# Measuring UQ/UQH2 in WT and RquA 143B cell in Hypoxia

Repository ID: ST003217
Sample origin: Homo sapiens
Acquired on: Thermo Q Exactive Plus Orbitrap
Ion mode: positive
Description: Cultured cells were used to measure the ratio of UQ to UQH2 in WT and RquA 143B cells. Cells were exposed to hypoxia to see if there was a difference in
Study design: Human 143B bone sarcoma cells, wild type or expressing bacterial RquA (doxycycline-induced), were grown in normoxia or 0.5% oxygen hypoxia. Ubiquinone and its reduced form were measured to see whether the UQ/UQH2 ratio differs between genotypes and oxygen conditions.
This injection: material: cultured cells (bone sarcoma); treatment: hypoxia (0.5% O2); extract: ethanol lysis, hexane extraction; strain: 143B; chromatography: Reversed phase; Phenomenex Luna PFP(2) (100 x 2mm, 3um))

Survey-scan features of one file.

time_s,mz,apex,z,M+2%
583,838.644,5.9e5,1,-
583,801.651,5.0e5,-,-
583,896.705,3.8e5,1,-
583,817.679,3.3e5,-,-
583,728.558,3.3e5,-,-
583,717.564,3.1e5,-,-
583,607.499,2.6e5,-,-
583,743.545,2.4e5,-,-
583,782.049,2.3e5,-,-
583,600.509,2.1e5,-,-
583,868.681,1.9e5,1,-
583,777.643,2.5e5,-,-
583,801.040,1.8e5,-,-
583,779.575,5.7e5,-,-
583,811.651,4.9e5,-,-
583,783.581,4.4e5,-,-
583,797.026,4.3e5,1,-
583,775.026,3.0e5,-,-
583,800.047,2.6e5,-,-
583,816.057,2.2e5,-,-
583,813.692,3.3e6,-,-
583,815.676,1.9e6,-,-
583,823.460,4.3e5,-,-
583,847.459,4.1e5,-,-
583,796.058,4.0e5,-,-
583,849.500,3.1e5,1,-
583,806.051,2.9e5,-,-
583,793.026,2.6e5,1,-
583,777.015,2.3e5,-,-
583,790.032,2.1e5,-,-
583,805.040,2.1e5,-,-
583,792.015,2.1e5,-,-
583,799.038,2.0e5,-,-
583,818.057,2.0e5,-,-
583,811.063,1.9e5,-,-
583,729.571,1.8e5,-,-
583,791.016,1.8e5,-,-
583,808.079,1.8e5,-,-
583,776.023,3.4e5,-,-
583,805.602,3.0e5,-,-
583,891.534,2.9e5,1,-
583,803.061,2.5e5,-,-
583,784.028,2.3e5,-,-
583,889.520,2.1e5,-,-
583,772.994,1.9e5,-,-
583,755.027,1.8e5,1,-
583,803.498,4.2e5,-,-
583,807.602,2.7e5,-,-
583,863.496,2.6e5,1,-
583,804.056,2.2e5,1,-
583,877.542,1.9e5,-,-
584,805.433,5.6e5,-,-
584,804.465,3.8e5,-,-
584,806.453,3.0e5,1,-
584,848.474,2.7e5,-,-
584,864.669,2.4e5,-,-
584,795.052,2.4e5,-,-
584,802.068,2.2e5,-,-
584,817.071,2.1e5,-,-
584,807.058,1.9e5,-,-
584,809.081,2.8e5,-,-
584,862.483,2.6e5,-,-
584,818.070,2.1e5,-,-
584,819.074,2.1e5,-,-
584,804.069,2.0e5,-,-
584,808.068,2.0e5,-,-
584,801.060,1.8e5,-,-
584,785.012,3.2e5,-,-
584,789.047,3.0e5,-,-
584,782.039,2.8e5,-,-
584,788.056,2.3e5,-,-
584,783.026,2.3e5,-,-
584,841.729,2.2e5,-,-
584,776.524,2.7e5,-,-
584,896.707,2.2e5,-,-
584,825.643,1.9e5,-,-
584,794.048,1.8e5,-,-
584,816.070,2.3e5,-,-
584,861.471,2.0e5,-,-
584,822.457,3.1e5,-,-
584,783.038,2.5e5,-,-
584,817.086,2.2e5,-,-
584,781.046,1.8e5,-,-
584,824.448,2.7e5,-,-
584,811.652,3.7e5,-,-
585,821.629,4.7e5,-,-
585,815.708,2.3e6,-,-
585,825.662,2.1e5,-,-
585,836.631,4.4e5,-,-
585,826.677,1.9e5,-,-
586,717.549,2.7e5,-,-
586,825.653,2.2e5,-,-
586,864.658,2.1e5,1,60
586,862.631,2.1e5,-,-
587,717.529,2.9e5,-,-
588,722.594,2.5e5,-,-
592,815.707,8.8e5,-,-
